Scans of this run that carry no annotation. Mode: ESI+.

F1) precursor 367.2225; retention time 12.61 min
* 365.170 / 0.41
* 364.949 / 0.43
* 331.008 / 0.48
* 324.320 / 1.00
* 322.732 / 0.48
* 320.028 / 0.47
* 293.104 / 0.44
* 267.271 / 0.49
* 252.130 / 0.39
* 172.113 / 0.72

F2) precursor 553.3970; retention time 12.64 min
* 551.627 / 0.55
* 550.627 / 1.00
* 466.835 / 0.19
* 313.175 / 0.75
* 305.095 / 0.19
* 299.061 / 0.24
* 213.187 / 0.18
* 134.083 / 0.18
* 117.955 / 0.18
* 115.975 / 0.18

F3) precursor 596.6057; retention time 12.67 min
* 328.743 / 0.26
* 314.334 / 0.29
* 312.321 / 1.00
* 284.271 / 0.26
* 283.262 / 0.26
* 268.268 / 0.31
* 215.123 / 0.28
* 197.154 / 0.32
* 159.096 / 0.29
* 133.078 / 0.29

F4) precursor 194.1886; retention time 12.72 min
* 179.066 / 0.72
* 163.071 / 0.58
* 150.122 / 0.69
* 148.074 / 0.74
* 137.113 / 1.00
* 134.089 / 0.55
* 122.092 / 0.79
* 121.021 / 0.55
* 110.091 / 0.61
* 94.064 / 0.55

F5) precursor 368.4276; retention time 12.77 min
* 324.318 / 1.00
* 284.285 / 0.51
* 267.165 / 0.52
* 209.068 / 0.55
* 198.811 / 0.54
* 197.073 / 0.70
* 172.105 / 0.79
* 170.993 / 0.65
* 143.191 / 0.53
* 128.979 / 0.53

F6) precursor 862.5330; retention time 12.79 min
* 859.688 / 0.48
* 663.407 / 0.68
* 610.374 / 0.44
* 531.410 / 0.53
* 461.341 / 0.58
* 442.186 / 0.41
* 425.153 / 0.45
* 371.109 / 1.00
* 355.073 / 0.86
* 223.056 / 0.45

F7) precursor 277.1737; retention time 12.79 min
* 275.148 / 1.00
* 260.132 / 0.57
* 258.152 / 0.50
* 249.129 / 0.48
* 234.104 / 0.50
* 232.120 / 0.64
* 232.096 / 0.50
* 212.011 / 0.49
* 201.037 / 0.89
* 153.961 / 0.52

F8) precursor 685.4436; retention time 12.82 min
* 685.434 / 1.00
* 431.076 / 0.55
* 429.091 / 0.75
* 359.029 / 0.72
* 355.067 / 0.73
* 341.015 / 0.60
* 299.052 / 0.49
* 225.036 / 0.55
* 173.104 / 0.35
* 133.092 / 0.41

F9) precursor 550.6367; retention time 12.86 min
* 548.363 / 0.47
* 544.470 / 0.49
* 516.778 / 0.59
* 435.265 / 0.50
* 373.156 / 0.46
* 366.411 / 0.45
* 332.114 / 0.60
* 313.178 / 1.00
* 282.249 / 0.57
* 79.054 / 0.50

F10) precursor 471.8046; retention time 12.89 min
* 469.784 / 0.69
* 370.175 / 0.66
* 319.036 / 0.69
* 263.192 / 0.70
* 226.942 / 0.87
* 210.058 / 0.82
* 148.069 / 0.82
* 144.056 / 0.88
* 134.997 / 1.00
* 116.048 / 0.78

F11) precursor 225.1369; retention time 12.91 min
* 223.127 / 0.49
* 210.111 / 1.00
* 209.113 / 0.88
* 209.106 / 0.44
* 197.104 / 0.53
* 196.108 / 0.41
* 183.084 / 0.43
* 171.091 / 0.44
* 170.076 / 0.59
* 121.084 / 0.50

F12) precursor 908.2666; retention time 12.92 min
* 505.104 / 0.49
* 431.087 / 0.58
* 430.089 / 0.44
* 429.086 / 1.00
* 371.096 / 0.44
* 357.056 / 0.44
* 355.069 / 0.85
* 299.059 / 0.49
* 281.051 / 0.58
* 239.090 / 0.81

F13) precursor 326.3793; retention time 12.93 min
* 326.375 / 1.00
* 254.752 / 0.34
* 243.145 / 0.25
* 241.129 / 0.27
* 233.896 / 0.28
* 222.115 / 0.29
* 212.235 / 0.26
* 200.137 / 0.31
* 186.214 / 0.49
* 184.200 / 0.27

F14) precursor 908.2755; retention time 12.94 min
* 504.110 / 0.25
* 431.085 / 0.27
* 430.090 / 0.56
* 429.087 / 0.45
* 418.990 / 0.29
* 356.068 / 1.00
* 355.065 / 0.93
* 324.109 / 0.27
* 295.097 / 0.52
* 221.080 / 0.38

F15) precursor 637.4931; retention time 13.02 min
* 399.271 / 0.10
* 398.274 / 0.32
* 397.271 / 0.91
* 348.293 / 0.06
* 347.287 / 0.05
* 315.174 / 0.09
* 314.181 / 0.23
* 313.178 / 1.00
* 264.204 / 0.06
* 263.195 / 0.08

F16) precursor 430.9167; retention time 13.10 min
* 428.294 / 0.46
* 312.978 / 0.45
* 311.292 / 1.00
* 264.986 / 0.48
* 261.146 / 0.45
* 238.935 / 0.51
* 189.013 / 0.50
* 167.176 / 0.46
* 158.963 / 0.48
* 98.963 / 0.49

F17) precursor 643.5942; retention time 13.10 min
* 641.628 / 0.31
* 641.477 / 0.33
* 640.493 / 0.34
* 475.767 / 0.34
* 392.307 / 0.41
* 391.300 / 1.00
* 315.180 / 0.31
* 171.008 / 0.38
* 153.000 / 0.45
* 137.003 / 0.57

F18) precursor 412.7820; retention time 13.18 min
* 359.253 / 0.20
* 347.222 / 0.17
* 341.229 / 0.15
* 339.216 / 0.61
* 338.206 / 0.16
* 337.204 / 1.00
* 322.204 / 0.26
* 321.205 / 0.44
* 319.190 / 0.50
* 313.204 / 0.16

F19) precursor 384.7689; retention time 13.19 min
* 373.253 / 0.38
* 368.777 / 0.49
* 368.282 / 0.62
* 364.767 / 0.37
* 359.780 / 0.50
* 359.244 / 0.49
* 350.273 / 1.00
* 331.221 / 0.61
* 242.197 / 0.37
* 118.914 / 0.43

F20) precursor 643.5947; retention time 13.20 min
* 603.003 / 0.23
* 493.138 / 0.24
* 468.216 / 0.23
* 393.302 / 0.29
* 391.299 / 1.00
* 373.291 / 0.42
* 184.067 / 0.21
* 152.994 / 0.23
* 121.004 / 0.32
* 104.073 / 0.21

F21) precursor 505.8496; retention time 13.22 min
* 505.844 / 1.00
* 484.229 / 0.42
* 479.818 / 0.36
* 453.773 / 0.54
* 439.524 / 0.36
* 435.243 / 0.38
* 433.887 / 0.45
* 425.318 / 0.37
* 357.940 / 0.39
* 232.928 / 0.37

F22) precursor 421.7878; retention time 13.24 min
* 377.707 / 0.29
* 362.187 / 0.33
* 359.775 / 0.31
* 357.224 / 0.41
* 346.200 / 0.34
* 339.215 / 1.00
* 321.207 / 0.52
* 258.030 / 0.29
* 235.893 / 0.35
* 233.136 / 0.29

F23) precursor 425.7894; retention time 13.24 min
* 416.290 / 0.60
* 406.809 / 0.41
* 384.250 / 0.41
* 365.241 / 0.47
* 358.233 / 0.41
* 349.242 / 0.43
* 339.216 / 1.00
* 338.212 / 0.56
* 337.202 / 0.41
* 223.957 / 0.46

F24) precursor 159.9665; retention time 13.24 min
* 147.080 / 0.21
* 146.088 / 0.30
* 145.070 / 1.00
* 145.017 / 0.29
* 128.059 / 0.29
* 116.962 / 0.28
* 111.935 / 0.33
* 101.938 / 0.25
* 100.975 / 0.23
* 98.985 / 0.21

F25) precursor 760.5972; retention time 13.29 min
* 689.438 / 0.11
* 579.024 / 0.11
* 497.343 / 0.10
* 366.147 / 0.12
* 339.283 / 0.25
* 322.349 / 0.10
* 184.069 / 1.00
* 138.063 / 0.13
* 138.047 / 0.11
* 124.997 / 0.12

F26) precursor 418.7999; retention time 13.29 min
* 418.799 / 0.73
* 410.320 / 1.00
* 363.813 / 0.99
* 357.225 / 0.75
* 355.843 / 0.78
* 335.158 / 0.73
* 313.957 / 0.71
* 306.019 / 0.77
* 275.345 / 0.73
* 98.094 / 0.85

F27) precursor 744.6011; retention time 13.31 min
* 742.157 / 0.21
* 617.694 / 0.24
* 550.035 / 0.19
* 522.837 / 0.20
* 484.065 / 0.19
* 337.091 / 0.24
* 193.046 / 0.20
* 184.069 / 1.00
* 125.059 / 0.21
* 124.993 / 0.18

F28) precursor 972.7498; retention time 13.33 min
* 879.526 / 0.26
* 813.958 / 0.34
* 810.188 / 0.31
* 772.154 / 0.29
* 632.616 / 0.27
* 630.608 / 1.00
* 612.586 / 0.26
* 204.083 / 0.34
* 200.137 / 0.27
* 197.075 / 0.29

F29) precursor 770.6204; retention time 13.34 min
* 768.510 / 0.24
* 638.399 / 0.25
* 475.237 / 0.23
* 399.054 / 0.28
* 366.867 / 0.23
* 339.283 / 0.48
* 237.234 / 0.29
* 234.124 / 0.23
* 218.121 / 0.23
* 184.068 / 1.00

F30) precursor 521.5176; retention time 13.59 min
* 508.031 / 0.41
* 507.497 / 1.00
* 504.168 / 0.37
* 494.791 / 0.35
* 480.486 / 0.34
* 452.338 / 0.40
* 446.370 / 0.42
* 443.508 / 0.33
* 427.824 / 0.32
* 395.474 / 0.32

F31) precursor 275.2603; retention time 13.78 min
* 248.852 / 0.43
* 247.088 / 0.50
* 237.881 / 0.61
* 231.938 / 0.54
* 203.935 / 1.00
* 177.874 / 0.44
* 141.865 / 0.49
* 131.970 / 0.45
* 129.047 / 0.45
* 78.870 / 0.56

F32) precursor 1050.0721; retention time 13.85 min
* 1046.936 / 0.19
* 975.657 / 0.22
* 956.949 / 0.22
* 873.572 / 0.19
* 645.335 / 0.22
* 503.101 / 0.25
* 476.969 / 0.28
* 413.256 / 0.20
* 384.196 / 0.36
* 129.044 / 1.00

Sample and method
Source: Homo sapiens
Acquired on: maXis
Sample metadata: clinical group: cystic fibrosis; extract: ethyl acetate then methanol; material: sputum
Title: Old Sputum Longitudinal
